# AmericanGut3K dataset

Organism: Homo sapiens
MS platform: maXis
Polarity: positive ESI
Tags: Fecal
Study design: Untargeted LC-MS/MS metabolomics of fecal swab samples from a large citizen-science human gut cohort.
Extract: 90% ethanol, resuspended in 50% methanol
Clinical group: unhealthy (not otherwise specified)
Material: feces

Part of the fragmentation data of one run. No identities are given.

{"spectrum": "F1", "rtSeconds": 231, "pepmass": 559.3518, "mz": [559.354, 557.650, 557.310, 542.325, 541.317, 525.319, 524.317, 523.310, 375.198, 347.208, 305.202, 303.179, 260.166, 259.154, 232.132, 221.136, 216.135, 215.128, 199.124, 197.120, 188.107, 177.120, 166.095, 155.097, 133.086, 89.060, 87.043], "intensity": [15, 9, 10, 5, 21, 3, 7, 27, 5, 10, 4, 16, 4, 8, 4, 7, 15, 100, 3, 4, 3, 4, 4, 5, 24, 14, 5]}

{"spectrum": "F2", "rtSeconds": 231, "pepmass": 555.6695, "mz": [553.651, 541.314, 523.325, 479.283, 375.200, 303.182, 263.817, 259.156, 254.142, 243.152, 232.131, 225.776, 222.142, 221.141, 221.107, 216.133, 215.129, 199.127, 199.093, 177.114, 166.090, 133.087, 125.099, 124.079, 117.093, 89.061, 87.046, 80.055], "intensity": [7, 23, 9, 7, 7, 9, 9, 10, 16, 14, 6, 6, 7, 7, 6, 10, 100, 20, 9, 40, 6, 53, 10, 15, 8, 63, 12, 9]}

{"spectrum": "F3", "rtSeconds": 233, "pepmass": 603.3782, "mz": [603.382, 601.339, 586.346, 585.344, 567.339, 419.222, 347.205, 304.185, 303.180, 259.153, 241.148, 216.130, 215.128, 197.121, 133.086, 89.060], "intensity": [19, 4, 5, 14, 13, 3, 5, 4, 12, 13, 4, 13, 100, 4, 9, 8]}

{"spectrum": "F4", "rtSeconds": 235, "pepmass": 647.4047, "mz": [647.407, 629.381, 612.364, 611.366, 347.207, 303.182, 260.161, 259.153, 241.144, 216.136, 215.128, 177.113, 133.084, 125.097], "intensity": [21, 11, 6, 9, 4, 13, 7, 14, 4, 10, 100, 5, 7, 3]}

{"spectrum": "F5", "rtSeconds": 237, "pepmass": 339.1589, "mz": [339.156, 329.193, 327.065, 319.221, 295.150, 286.230, 282.977, 268.818, 264.787, 254.946, 221.057, 215.125, 177.114, 170.854, 161.003, 150.971, 117.015, 91.052], "intensity": [100, 6, 6, 13, 7, 12, 8, 6, 12, 8, 6, 6, 9, 6, 9, 8, 7, 6]}

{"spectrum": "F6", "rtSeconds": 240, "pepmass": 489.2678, "mz": [489.263, 472.345, 452.292, 451.275, 447.123, 426.213, 414.214, 363.777, 362.867, 352.993, 336.708, 311.386, 300.076, 292.981, 282.203, 225.838, 221.138, 199.121, 191.112, 189.094, 177.110, 173.082, 166.091, 146.096, 133.089, 111.046, 89.059, 87.045], "intensity": [100, 10, 13, 14, 9, 8, 7, 8, 11, 9, 9, 8, 11, 7, 8, 8, 11, 9, 9, 9, 16, 16, 14, 9, 24, 10, 16, 8]}

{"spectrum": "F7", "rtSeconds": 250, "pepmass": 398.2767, "mz": [398.277, 396.331, 396.194, 393.977, 382.251, 382.220, 381.251, 366.997, 366.307, 301.165, 299.107, 257.181, 230.911, 227.070, 218.062, 212.944, 177.116, 169.083, 155.142, 147.084, 144.112, 143.108, 136.917, 135.082, 133.098, 122.041, 113.966, 79.025], "intensity": [7, 10, 10, 7, 12, 11, 28, 9, 11, 13, 7, 7, 8, 8, 9, 7, 8, 10, 7, 12, 24, 100, 11, 6, 9, 15, 9, 16]}

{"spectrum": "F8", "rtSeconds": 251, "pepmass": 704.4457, "mz": [704.448, 687.247, 680.996, 669.094, 620.565, 592.321, 591.317, 584.295, 499.146, 492.189, 482.219, 457.000, 407.157, 361.224, 343.166, 317.193, 295.012, 290.076, 273.167, 252.909, 230.147, 229.143, 208.874, 188.105, 135.093, 133.088, 121.099, 87.046], "intensity": [100, 9, 17, 12, 11, 16, 13, 9, 9, 9, 10, 11, 9, 12, 10, 15, 9, 10, 31, 16, 21, 62, 10, 10, 10, 26, 11, 11]}

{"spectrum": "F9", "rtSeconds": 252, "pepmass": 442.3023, "mz": [442.302, 425.280, 403.171, 329.207, 144.109, 143.108, 133.083], "intensity": [22, 22, 3, 4, 7, 100, 6]}

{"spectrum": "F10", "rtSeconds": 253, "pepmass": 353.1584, "mz": [353.158, 351.219, 343.656, 343.164, 338.002, 332.982, 328.721, 323.131, 311.006, 293.139, 293.102, 276.694, 239.107, 238.965, 235.130, 235.037, 233.112, 228.188, 211.138, 183.963, 183.139, 175.114, 173.098, 151.113, 127.046, 101.065, 93.067, 81.070], "intensity": [100, 4, 2, 2, 2, 3, 3, 3, 2, 13, 3, 3, 3, 3, 2, 3, 6, 2, 4, 2, 3, 10, 3, 6, 3, 3, 2, 2]}

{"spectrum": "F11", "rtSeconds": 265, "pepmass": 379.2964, "mz": [379.300, 362.285, 361.289, 345.257, 344.263, 319.213, 273.186, 262.236, 255.177, 232.129, 228.138, 227.191, 218.114, 206.114, 198.145, 191.068, 185.152, 185.107, 175.110, 164.106, 163.075, 161.061, 151.016, 147.081, 137.028, 129.073, 84.079, 82.071], "intensity": [90, 22, 100, 11, 9, 15, 19, 10, 13, 9, 11, 19, 17, 10, 11, 8, 11, 11, 14, 11, 24, 17, 12, 16, 9, 18, 10, 9]}

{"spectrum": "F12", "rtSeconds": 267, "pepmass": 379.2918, "mz": [379.296, 377.199, 362.296, 361.384, 361.283, 359.149, 358.096, 344.255, 319.151, 300.224, 290.210, 273.194, 271.170, 257.169, 239.237, 231.169, 230.196, 227.144, 206.117, 178.131, 175.099, 175.074, 173.097, 163.150, 151.081, 147.082, 134.827, 132.092], "intensity": [100, 4, 16, 6, 65, 6, 4, 8, 7, 4, 13, 5, 4, 4, 4, 4, 4, 4, 4, 5, 5, 5, 4, 5, 8, 7, 5, 6]}

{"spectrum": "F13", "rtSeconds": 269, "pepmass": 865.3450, "mz": [865.344, 863.509, 863.448, 863.400, 861.490, 861.395, 845.934, 821.301, 808.677, 730.129, 728.738, 716.708, 635.875, 613.264, 607.212, 533.169, 431.123, 430.117, 429.121, 386.080, 239.150, 238.096, 237.078, 223.015, 221.145, 155.012, 138.953, 124.078], "intensity": [100, 8, 13, 8, 8, 7, 7, 7, 7, 7, 7, 8, 7, 13, 9, 6, 13, 12, 7, 8, 9, 9, 12, 9, 13, 7, 7, 7]}

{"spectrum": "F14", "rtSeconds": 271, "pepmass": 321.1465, "mz": [321.144, 306.124, 305.186, 304.125, 304.050, 303.143, 289.159, 288.221, 286.866, 277.160, 277.048, 259.048, 255.087, 245.147, 243.154, 239.083, 237.166, 210.899, 196.124, 189.046, 176.935, 157.097, 130.076, 107.085, 89.063], "intensity": [100, 8, 7, 8, 8, 7, 8, 11, 8, 9, 11, 7, 7, 11, 6, 8, 10, 11, 10, 8, 8, 7, 7, 10, 10]}

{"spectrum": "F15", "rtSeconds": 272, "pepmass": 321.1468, "mz": [321.148, 319.104, 318.060, 316.156, 310.138, 303.118, 283.329, 279.147, 278.125, 270.959, 262.867, 260.013, 259.144, 254.008, 251.167, 243.173, 242.188, 188.968, 181.104, 173.092, 155.028, 144.051, 131.085, 80.949], "intensity": [100, 8, 4, 6, 9, 5, 4, 9, 9, 5, 5, 4, 5, 5, 5, 5, 8, 6, 6, 6, 11, 5, 8, 5]}

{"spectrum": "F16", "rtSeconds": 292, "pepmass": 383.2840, "mz": [381.191, 365.253, 172.141, 171.138], "intensity": [5, 14, 16, 100]}

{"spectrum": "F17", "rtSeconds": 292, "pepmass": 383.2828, "mz": [365.256, 172.142, 171.139], "intensity": [13, 14, 100]}

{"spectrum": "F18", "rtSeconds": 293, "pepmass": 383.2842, "mz": [365.254, 172.143, 171.139], "intensity": [10, 12, 100]}

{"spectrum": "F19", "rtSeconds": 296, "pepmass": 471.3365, "mz": [471.336, 454.309, 453.306, 172.142, 171.138, 133.086], "intensity": [3, 4, 14, 11, 100, 3]}

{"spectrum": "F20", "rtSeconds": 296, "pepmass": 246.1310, "mz": [246.131, 240.906, 233.063, 231.051, 207.055, 198.101, 189.042, 183.080, 182.068, 172.142, 171.137, 163.025, 161.063, 154.072, 145.017, 139.046, 126.047, 124.088, 88.047], "intensity": [100, 8, 19, 7, 25, 11, 15, 49, 13, 7, 62, 12, 15, 6, 10, 12, 15, 25, 9]}

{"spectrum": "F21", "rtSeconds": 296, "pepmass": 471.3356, "mz": [471.334, 454.310, 453.304, 172.142, 171.138, 133.086], "intensity": [3, 3, 16, 10, 100, 3]}

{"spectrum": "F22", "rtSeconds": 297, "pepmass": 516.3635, "mz": [514.358, 498.334, 497.332, 172.142, 171.139, 133.086, 89.060], "intensity": [22, 4, 17, 11, 100, 4, 4]}

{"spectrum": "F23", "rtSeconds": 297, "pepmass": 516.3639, "mz": [514.360, 498.336, 497.332, 172.142, 171.138, 133.086, 89.060], "intensity": [21, 4, 18, 11, 100, 4, 4]}

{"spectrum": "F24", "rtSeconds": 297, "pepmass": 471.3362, "mz": [471.338, 454.309, 453.306, 172.142, 171.138, 133.086, 89.061], "intensity": [4, 6, 16, 16, 100, 3, 4]}

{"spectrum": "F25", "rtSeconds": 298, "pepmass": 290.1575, "mz": [290.158, 277.095, 260.080, 251.079, 242.241, 235.064, 233.072, 227.106, 225.065, 220.090, 210.227, 207.053, 196.074, 183.079, 175.073, 174.069, 172.142, 171.140, 171.055, 167.087, 161.065, 160.060, 152.060, 145.015, 140.059, 139.055, 126.047, 125.033], "intensity": [100, 6, 2, 7, 3, 3, 10, 3, 4, 2, 3, 6, 3, 4, 2, 3, 6, 38, 3, 2, 17, 3, 4, 4, 2, 2, 3, 3]}

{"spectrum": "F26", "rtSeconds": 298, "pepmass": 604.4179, "mz": [604.414, 602.412, 586.387, 585.384, 172.142, 171.138, 133.086, 89.060], "intensity": [3, 49, 5, 15, 12, 100, 7, 5]}

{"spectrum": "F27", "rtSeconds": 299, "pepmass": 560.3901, "mz": [558.385, 542.362, 541.360, 172.142, 171.139, 133.086, 89.060], "intensity": [35, 5, 18, 10, 100, 5, 5]}

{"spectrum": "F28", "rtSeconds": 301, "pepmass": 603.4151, "mz": [603.416, 586.389, 585.384, 172.142, 171.139, 133.086, 89.060], "intensity": [14, 4, 15, 10, 100, 6, 4]}

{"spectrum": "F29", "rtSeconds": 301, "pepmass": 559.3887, "mz": [559.388, 542.362, 541.359, 177.110, 172.141, 171.138, 133.087, 89.060], "intensity": [10, 4, 9, 4, 10, 100, 6, 5]}

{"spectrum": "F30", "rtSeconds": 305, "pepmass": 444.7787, "mz": [443.203, 430.124, 429.101, 424.231, 413.141, 370.733, 357.150, 335.147, 293.147, 277.096, 243.155, 232.124, 229.141, 229.064, 177.117, 172.150, 171.140, 163.149, 158.102, 152.061, 147.120, 138.138, 133.082, 127.114, 117.038, 109.100, 107.074, 89.061], "intensity": [6, 5, 3, 3, 4, 3, 3, 4, 4, 5, 3, 3, 7, 3, 5, 9, 100, 3, 4, 4, 6, 6, 8, 9, 4, 5, 5, 16]}

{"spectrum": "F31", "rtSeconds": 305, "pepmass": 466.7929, "mz": [432.171, 427.283, 426.111, 409.229, 409.157, 407.218, 403.295, 398.797, 391.142, 347.187, 277.008, 247.180, 232.126, 227.172, 221.137, 198.091, 196.091, 177.124, 172.141, 171.139, 151.153, 135.094, 133.103, 133.085, 119.071, 102.056, 89.061, 80.059], "intensity": [7, 5, 6, 9, 7, 7, 8, 6, 11, 8, 5, 5, 6, 5, 5, 5, 5, 7, 22, 100, 5, 5, 8, 10, 5, 6, 8, 6]}

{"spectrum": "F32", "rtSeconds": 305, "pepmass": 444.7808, "mz": [438.754, 436.263, 412.206, 394.187, 375.171, 350.189, 325.203, 295.679, 295.234, 290.166, 288.998, 258.155, 251.088, 232.127, 221.111, 207.120, 207.051, 201.024, 177.057, 172.142, 171.136, 134.108, 133.086, 127.113, 120.074, 107.088, 95.086, 89.058], "intensity": [6, 4, 4, 4, 4, 6, 5, 4, 4, 6, 4, 4, 5, 11, 4, 6, 4, 4, 4, 11, 100, 4, 9, 7, 5, 4, 5, 10]}

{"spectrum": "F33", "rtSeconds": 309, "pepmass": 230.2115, "mz": [230.214, 218.135, 215.063, 212.202, 207.953, 203.221, 202.221, 198.097, 184.208, 85.104], "intensity": [100, 7, 5, 18, 6, 17, 22, 6, 15, 9]}

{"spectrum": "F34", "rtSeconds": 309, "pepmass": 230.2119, "mz": [230.215, 213.243, 212.241, 212.203, 203.213, 202.217, 199.111, 184.202, 150.077], "intensity": [100, 3, 5, 13, 7, 19, 3, 3, 3]}

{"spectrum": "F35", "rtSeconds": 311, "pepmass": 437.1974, "mz": [437.194, 432.166, 427.187, 416.174, 414.155, 413.125, 412.208, 409.158, 407.160, 407.121, 406.166, 405.164, 399.126, 395.454, 392.153, 391.153, 387.170, 376.729, 369.064, 355.122, 353.122, 297.025, 238.186, 188.986, 181.127, 161.112, 145.104, 137.101], "intensity": [100, 8, 6, 10, 5, 5, 5, 12, 9, 5, 6, 16, 5, 6, 5, 17, 7, 5, 5, 11, 5, 5, 7, 7, 5, 6, 5, 5]}

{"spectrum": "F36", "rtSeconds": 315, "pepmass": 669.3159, "mz": [667.294, 643.258, 592.982, 578.262, 575.354, 572.475, 571.337, 545.379, 512.728, 490.348, 489.341, 400.274, 371.093, 358.150, 357.150, 355.135, 343.137, 341.208, 337.163, 322.144, 294.083, 289.216, 267.214, 261.212, 227.173, 177.120, 155.087, 119.087], "intensity": [5, 4, 4, 4, 5, 5, 7, 4, 4, 4, 10, 4, 5, 14, 100, 4, 12, 4, 4, 7, 5, 7, 5, 4, 5, 4, 4, 4]}

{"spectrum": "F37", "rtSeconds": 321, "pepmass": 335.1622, "mz": [335.162, 296.852, 265.135, 253.219, 225.054, 215.008, 211.132, 167.107, 136.118, 124.089, 123.057, 120.089, 109.102, 91.056], "intensity": [100, 9, 7, 6, 8, 7, 5, 12, 5, 5, 10, 7, 5, 7]}

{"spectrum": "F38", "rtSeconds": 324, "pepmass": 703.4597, "mz": [700.492, 405.172, 375.285, 374.280, 373.274, 371.171, 357.280, 357.148, 356.266, 355.262, 355.216, 338.258, 337.254, 319.242, 295.211, 269.217, 247.165, 245.197, 243.173, 235.133, 203.145, 185.138, 173.131, 171.140, 162.135, 159.118, 135.115, 133.102], "intensity": [6, 9, 7, 21, 62, 12, 25, 11, 27, 100, 5, 13, 38, 8, 5, 7, 6, 6, 7, 5, 7, 5, 8, 8, 5, 9, 8, 6]}

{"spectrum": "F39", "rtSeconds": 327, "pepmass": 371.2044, "mz": [371.203, 369.362, 367.177, 355.263, 337.252, 319.238, 311.128, 293.220, 276.997, 255.182, 249.221, 246.923, 240.994, 236.068, 236.037, 229.193, 201.163, 189.164, 173.124, 161.136, 159.117, 151.114, 145.111, 133.107, 133.083, 127.076, 101.085, 91.056], "intensity": [100, 4, 3, 19, 15, 7, 4, 3, 6, 3, 3, 3, 4, 4, 4, 3, 4, 3, 3, 6, 7, 3, 5, 6, 4, 3, 3, 4]}

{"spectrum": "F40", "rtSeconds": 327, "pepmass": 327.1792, "mz": [327.179, 232.092, 215.143, 206.201, 169.064, 169.027, 167.089, 163.114, 159.014, 133.101, 133.082, 133.061, 131.084, 120.092, 107.088, 91.060, 85.103, 81.070], "intensity": [100, 13, 8, 8, 7, 8, 9, 7, 8, 12, 8, 11, 11, 11, 7, 8, 18, 6]}

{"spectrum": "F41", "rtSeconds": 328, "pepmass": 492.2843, "mz": [450.193, 446.183, 444.159, 443.279, 442.187, 428.159, 421.180, 420.177, 419.168, 417.234, 416.234, 415.235, 403.122, 401.167, 387.153, 383.158, 315.199, 234.196, 233.189, 176.149, 175.149, 163.150, 135.118, 125.095, 119.087, 93.071, 91.056, 79.056], "intensity": [4, 5, 7, 4, 7, 7, 6, 18, 6, 5, 13, 37, 5, 6, 6, 5, 4, 6, 7, 10, 100, 5, 5, 5, 12, 5, 7, 5]}

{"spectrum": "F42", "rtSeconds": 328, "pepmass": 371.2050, "mz": [371.204, 369.204, 355.259, 337.253, 337.209, 333.160, 328.202, 312.251, 284.932, 268.259, 260.122, 253.203, 251.089, 230.108, 227.176, 223.164, 201.989, 201.150, 196.125, 193.126, 151.113, 145.104, 145.026, 130.082, 107.048, 95.065, 93.068, 83.050], "intensity": [100, 7, 12, 4, 6, 6, 7, 7, 4, 6, 8, 5, 5, 7, 5, 5, 4, 4, 5, 5, 5, 4, 4, 4, 5, 3, 5, 6]}

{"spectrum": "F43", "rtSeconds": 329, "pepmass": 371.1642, "mz": [371.159, 355.265, 355.171, 353.248, 347.210, 346.213, 345.204, 337.251, 336.288, 311.142, 310.277, 309.206, 290.353, 287.140, 277.179, 268.217, 255.174, 251.062, 247.770, 247.148, 243.173, 227.126, 213.965, 187.152, 181.127, 165.072, 103.004, 85.061], "intensity": [100, 11, 13, 16, 13, 14, 10, 10, 10, 15, 13, 12, 16, 14, 15, 11, 19, 14, 19, 15, 11, 10, 9, 9, 12, 11, 11, 13]}

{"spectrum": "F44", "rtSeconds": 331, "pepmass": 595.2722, "mz": [595.277, 593.326, 590.363, 535.259, 504.839, 475.228, 428.231, 421.220, 415.213, 395.230, 393.167, 389.240, 309.083, 291.330, 273.185, 244.100, 215.128, 214.162, 207.126, 187.100, 183.186, 177.106, 174.099, 171.135, 133.102, 131.087, 124.084, 117.073], "intensity": [100, 17, 17, 15, 8, 12, 7, 9, 9, 8, 8, 8, 8, 9, 9, 9, 8, 7, 8, 8, 9, 9, 8, 13, 12, 7, 8, 7]}

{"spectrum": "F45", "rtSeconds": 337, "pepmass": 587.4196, "mz": [587.419, 570.393, 569.390, 331.248, 200.173, 199.170, 177.112, 133.086, 89.060], "intensity": [35, 13, 42, 4, 13, 100, 5, 6, 4]}

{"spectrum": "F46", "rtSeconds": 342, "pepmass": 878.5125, "mz": [861.495, 803.567, 784.538, 783.527, 782.531, 781.677, 781.529, 781.473, 781.421, 781.380, 777.570, 763.532, 485.288, 397.238, 177.112], "intensity": [4, 4, 6, 14, 54, 3, 100, 7, 4, 4, 13, 3, 4, 3, 5]}

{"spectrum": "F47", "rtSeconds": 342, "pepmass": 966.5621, "mz": [949.556, 893.538, 871.575, 870.588, 869.585, 866.626, 865.626, 852.569, 808.900, 707.460, 698.628, 619.323, 442.234, 371.167, 133.087, 89.061], "intensity": [4, 4, 12, 29, 100, 6, 9, 4, 3, 3, 3, 3, 3, 4, 10, 3]}

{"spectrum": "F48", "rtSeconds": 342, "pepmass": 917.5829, "mz": [915.466, 915.370, 914.555, 913.522, 913.421, 901.538, 900.555, 826.569, 825.556, 822.597, 821.616, 820.588, 803.577, 705.309, 677.985, 639.328, 599.665, 575.238, 496.874, 487.322, 371.155, 221.138, 212.920, 177.113, 171.132, 134.092, 133.091, 131.068], "intensity": [5, 6, 8, 5, 9, 6, 5, 18, 100, 8, 10, 37, 11, 4, 5, 4, 4, 5, 4, 4, 8, 7, 5, 5, 5, 4, 5, 6]}

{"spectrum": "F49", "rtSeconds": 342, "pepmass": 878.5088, "mz": [872.365, 817.397, 803.563, 795.518, 784.541, 783.530, 782.531, 781.528, 778.581, 777.592, 777.421, 763.521, 397.237, 371.162, 337.214, 241.171, 235.152], "intensity": [4, 4, 4, 5, 3, 9, 47, 100, 7, 3, 3, 4, 3, 4, 6, 4, 6]}

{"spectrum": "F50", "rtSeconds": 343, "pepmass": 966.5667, "mz": [950.546, 871.599, 870.581, 869.678, 869.576, 869.513, 869.473, 867.640, 866.616, 865.625, 836.361, 798.449, 768.883, 641.497, 625.078, 619.307, 448.170, 448.141, 442.221, 432.985, 371.151, 312.141, 266.167, 249.119, 230.149, 219.114, 143.105, 133.086], "intensity": [5, 22, 59, 4, 100, 10, 7, 5, 8, 13, 5, 6, 5, 5, 4, 4, 4, 5, 4, 4, 6, 4, 5, 5, 5, 4, 5, 10]}

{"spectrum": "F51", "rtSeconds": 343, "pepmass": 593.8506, "mz": [591.367, 556.847, 556.352, 554.377, 553.873, 545.364, 542.908, 535.310, 517.372, 475.236, 420.228, 414.255, 354.202, 348.740, 337.245, 335.234, 280.166, 254.145, 227.200, 221.108, 186.134, 177.110, 133.085, 131.078, 99.118, 89.059, 87.045, 80.054], "intensity": [100, 18, 15, 11, 22, 17, 7, 8, 13, 15, 8, 9, 7, 8, 9, 7, 8, 8, 22, 8, 9, 9, 30, 8, 8, 25, 10, 8]}
